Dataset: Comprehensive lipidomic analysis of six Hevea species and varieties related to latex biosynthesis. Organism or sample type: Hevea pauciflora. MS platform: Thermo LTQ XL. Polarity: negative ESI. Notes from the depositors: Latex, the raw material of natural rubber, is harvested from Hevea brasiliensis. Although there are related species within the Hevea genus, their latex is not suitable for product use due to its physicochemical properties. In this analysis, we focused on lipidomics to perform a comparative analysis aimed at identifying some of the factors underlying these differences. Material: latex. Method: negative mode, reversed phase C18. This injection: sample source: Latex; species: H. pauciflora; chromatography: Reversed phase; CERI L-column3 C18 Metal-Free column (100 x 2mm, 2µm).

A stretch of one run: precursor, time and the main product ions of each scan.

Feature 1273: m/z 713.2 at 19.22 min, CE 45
large (above 20% of base peak): 713.2 200.4 232.5 123.8 353.6 329.6 680.8 123.0 132.3 156.0.

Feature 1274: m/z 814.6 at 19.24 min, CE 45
large (above 20% of base peak): 453.9 109.5 672.9 365.0 471.0 104.2 304.6 218.0 797.1 274.3.

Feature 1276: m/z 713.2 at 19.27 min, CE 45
large (above 20% of base peak): 713.2 669.2 141.8 275.2 255.2 564.5 290.5 431.9 129.9 229.9.

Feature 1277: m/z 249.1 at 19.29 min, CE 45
large (above 20% of base peak): 249.1 151.0 152.8 165.4 114.9 190.1.

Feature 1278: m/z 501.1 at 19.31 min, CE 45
large (above 20% of base peak): 501.1 151.2 121.3 399.7 121.0 406.4 280.4 164.1 196.6 112.0.

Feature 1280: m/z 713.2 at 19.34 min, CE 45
large (above 20% of base peak): 713.2 669.2 295.2 216.4 284.7 177.3 534.1 225.2 444.1 171.0.

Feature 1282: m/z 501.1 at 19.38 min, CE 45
large (above 20% of base peak): 501.1 485.6 141.6 161.0 103.1 189.7 328.7 238.9 154.4 214.8.

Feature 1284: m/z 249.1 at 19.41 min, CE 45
large (above 20% of base peak): 222.9 131.6 157.0 119.7 140.9 216.8 139.1.

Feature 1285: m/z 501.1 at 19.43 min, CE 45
medium (5-20%): 209.4 149.3. large (above 20% of base peak): 501.1 185.3 148.3 126.6 416.2 117.3 438.1 146.3.

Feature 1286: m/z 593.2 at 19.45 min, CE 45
large (above 20% of base peak): 593.2 178.3 444.7 351.1 167.8 109.6 120.0 132.3 108.7.

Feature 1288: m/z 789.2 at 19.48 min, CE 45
medium (5-20%): 682.2 610.0 282.6 336.6 510.7 342.9 507.1 379.7 348.1. large (above 20% of base peak): 789.2.

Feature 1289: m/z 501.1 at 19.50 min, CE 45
large (above 20% of base peak): 501.1 458.8 186.2 116.5 268.9 254.6 215.7 132.2 200.7 160.2.

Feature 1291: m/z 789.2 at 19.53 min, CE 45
medium (5-20%): 253.6 213.2 134.8 282.6 254.1 158.1. large (above 20% of base peak): 789.2 164.9 580.9 104.1.

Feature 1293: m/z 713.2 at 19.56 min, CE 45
large (above 20% of base peak): 713.2 669.2 239.9 301.8 223.4 424.6 182.6 611.4 110.5 152.7.

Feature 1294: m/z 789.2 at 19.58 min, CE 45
medium (5-20%): 219.4. large (above 20% of base peak): 789.2 108.8 155.0 302.6 339.7 130.7 147.1 376.0 783.1.

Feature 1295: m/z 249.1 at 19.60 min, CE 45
large (above 20% of base peak): 249.1 171.8 106.7 111.6 144.3 118.7 147.4 207.8 152.9 196.0.

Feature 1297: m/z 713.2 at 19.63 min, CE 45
large (above 20% of base peak): 713.2 669.2 107.4 223.0 124.3 151.8 530.4 205.0 215.5 423.2.

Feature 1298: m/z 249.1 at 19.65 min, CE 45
large (above 20% of base peak): 230.4 126.4 115.2 167.2 223.4 130.7 157.5 222.0 173.2.

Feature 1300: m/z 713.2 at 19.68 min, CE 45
large (above 20% of base peak): 713.2 155.6 243.0 182.6 476.0 622.4 477.1 489.9 142.6 434.3.

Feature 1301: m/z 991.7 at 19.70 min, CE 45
large (above 20% of base peak): 522.9 532.2 287.1 200.9 355.8 331.3 828.9 514.7 107.1 453.9.

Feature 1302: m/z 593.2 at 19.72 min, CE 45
large (above 20% of base peak): 593.2 227.2 223.8 482.0 576.2 136.4 445.7 213.8 157.8 232.5.

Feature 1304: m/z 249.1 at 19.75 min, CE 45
large (above 20% of base peak): 144.7 221.1 215.9 111.8 178.1 183.7 168.2 215.7 220.0 116.1.

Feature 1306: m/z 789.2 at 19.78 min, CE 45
large (above 20% of base peak): 789.2 203.9 394.9 559.3 423.1 205.0 140.6 117.5 156.5 173.0.

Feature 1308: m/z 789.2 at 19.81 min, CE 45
medium (5-20%): 112.5 101.3 386.3 347.2. large (above 20% of base peak): 789.2 115.5 216.7 339.2 371.4 173.0.

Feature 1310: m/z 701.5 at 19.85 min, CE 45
large (above 20% of base peak): 701.5 314.9 349.0 143.2 336.7 173.5 661.7 239.2 247.4 128.8.

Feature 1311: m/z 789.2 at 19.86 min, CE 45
medium (5-20%): 548.9 217.6 520.9 247.5 103.2 613.9. large (above 20% of base peak): 789.2 665.0 607.4 428.5.

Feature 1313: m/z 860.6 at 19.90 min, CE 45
large (above 20% of base peak): 774.4 282.8 814.6 189.5 176.9 102.6 521.0 103.2 483.2 107.0.

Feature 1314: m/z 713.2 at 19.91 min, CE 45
large (above 20% of base peak): 713.2 332.9 456.0 234.8 156.8 458.8 155.5 142.6 631.5 167.0.

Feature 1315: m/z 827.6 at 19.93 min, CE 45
large (above 20% of base peak): 346.5 436.5 166.7 106.9 436.7 279.3 115.7 280.4 172.5 107.8.

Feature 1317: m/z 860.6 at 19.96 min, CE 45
large (above 20% of base peak): 207.9 120.7 106.1 387.6 679.1 263.9 210.4 218.7 209.5 857.6.

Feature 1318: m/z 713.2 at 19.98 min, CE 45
large (above 20% of base peak): 713.2 669.2 315.3 102.9 411.4 141.5 119.8 285.4 217.1 663.1.

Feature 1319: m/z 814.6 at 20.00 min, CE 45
large (above 20% of base peak): 814.6 110.7 208.7 284.4 230.7 330.8 108.2 113.6 155.6 516.7.

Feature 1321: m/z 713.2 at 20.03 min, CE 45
large (above 20% of base peak): 713.2 669.2 109.1 185.3 129.9 159.5 161.7 301.9 393.4 304.6.

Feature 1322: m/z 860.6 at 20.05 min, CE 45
large (above 20% of base peak): 322.2 317.5 108.3 579.6 605.7 335.5 121.8 689.1 122.2 156.7.

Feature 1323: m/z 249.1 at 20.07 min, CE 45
large (above 20% of base peak): 249.1 115.0 141.6 147.3 100.8 129.4 181.1 112.7 140.4 105.6.

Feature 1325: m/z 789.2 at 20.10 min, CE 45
medium (5-20%): 404.2 191.5 732.3 741.2 571.1 604.2 293.0 175.7 437.5. large (above 20% of base peak): 789.2.

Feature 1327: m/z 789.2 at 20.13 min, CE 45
medium (5-20%): 260.9 406.0 163.4 764.6 353.8 207.6 171.6 171.9. large (above 20% of base peak): 789.2 365.9.

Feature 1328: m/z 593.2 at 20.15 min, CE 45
large (above 20% of base peak): 593.2 156.2 190.8 100.4 106.2 277.5 186.1 130.0 327.8 160.7.

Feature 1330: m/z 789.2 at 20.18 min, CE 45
medium (5-20%): 210.0 176.5 131.0 217.7 181.0 165.8 145.7. large (above 20% of base peak): 789.2 529.2 137.8.

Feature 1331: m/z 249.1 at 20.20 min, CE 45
large (above 20% of base peak): 249.1 147.6 125.6 239.1 191.3 112.7 114.5 123.4 135.2 205.2.

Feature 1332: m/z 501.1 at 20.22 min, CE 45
large (above 20% of base peak): 501.1 327.8 103.4 169.4 102.3 101.3 107.4 208.5 229.8 303.9.

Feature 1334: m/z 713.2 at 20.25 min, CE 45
large (above 20% of base peak): 713.2 383.2 173.6 239.8 157.3 193.5 158.2 300.9 398.5 678.7.

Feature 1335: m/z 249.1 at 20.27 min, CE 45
large (above 20% of base peak): 227.5 246.3 151.0 115.0 118.0.

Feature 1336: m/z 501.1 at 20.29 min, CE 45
large (above 20% of base peak): 501.1 145.6 145.0 181.0 370.7 265.1 186.5 221.5 476.0 214.7.

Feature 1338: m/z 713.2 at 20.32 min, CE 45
large (above 20% of base peak): 713.2 669.2 692.4 171.0 614.3 122.6 163.8 380.3 150.3 374.3.

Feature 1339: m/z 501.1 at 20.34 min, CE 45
medium (5-20%): 159.0 133.9 187.9 415.0 101.0 159.2 114.3 330.7. large (above 20% of base peak): 501.1 231.2.

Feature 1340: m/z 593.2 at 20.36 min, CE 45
large (above 20% of base peak): 593.2 275.7 312.0 114.1 230.3 190.6 107.7 152.8 105.1 298.9.

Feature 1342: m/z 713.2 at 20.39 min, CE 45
large (above 20% of base peak): 713.2 669.2 508.6 178.8 147.0 282.7 417.1 159.0 187.3 253.6.

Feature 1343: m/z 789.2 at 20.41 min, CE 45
medium (5-20%): 458.4 479.8 260.2 136.0 345.2 209.0 539.0 398.3 150.0. large (above 20% of base peak): 789.2.

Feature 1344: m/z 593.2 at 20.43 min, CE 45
large (above 20% of base peak): 593.2 166.8 383.3 200.1 269.5 133.4 285.1 301.1 560.9 212.2.

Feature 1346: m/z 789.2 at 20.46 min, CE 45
medium (5-20%): 212.1 369.4 209.7 226.3 279.3 113.5 109.5. large (above 20% of base peak): 789.2 396.0 315.1.

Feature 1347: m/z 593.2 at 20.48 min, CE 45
large (above 20% of base peak): 593.2 133.2 524.9 182.5 481.1 548.4 127.7 152.1 248.8 263.6.

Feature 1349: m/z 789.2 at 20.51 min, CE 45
medium (5-20%): 138.6 126.2 139.5 133.0 222.4 109.3. large (above 20% of base peak): 789.2 154.3 127.8 171.4.

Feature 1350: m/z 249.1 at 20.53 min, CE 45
large (above 20% of base peak): 137.2 104.3 215.2 166.1 133.7 204.8 162.5 120.3 112.3 120.7.

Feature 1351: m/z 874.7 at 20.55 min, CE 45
large (above 20% of base peak): 166.3 311.9 100.4 198.3 204.7 122.0 112.2 176.6 847.4 150.7.

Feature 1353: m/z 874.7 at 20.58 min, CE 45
large (above 20% of base peak): 234.8 261.9 622.2 364.5 480.8 156.9 340.9 397.2 200.5 105.7.

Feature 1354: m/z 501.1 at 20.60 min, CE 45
large (above 20% of base peak): 501.1 207.7 407.2 313.9 250.8 114.2 424.5 123.5 144.7 263.8.

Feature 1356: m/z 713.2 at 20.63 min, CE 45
large (above 20% of base peak): 713.2 669.2 234.2 478.5 143.3 168.3 269.6 168.7 214.9 214.2.

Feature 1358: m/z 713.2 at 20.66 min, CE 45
large (above 20% of base peak): 713.2 669.2 159.7 661.3 379.3 591.0 248.4 234.2 227.5 221.1.

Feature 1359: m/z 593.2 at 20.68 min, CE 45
large (above 20% of base peak): 593.2 406.9 329.1 262.0 345.9 126.0 260.8 157.4 176.9 315.5.
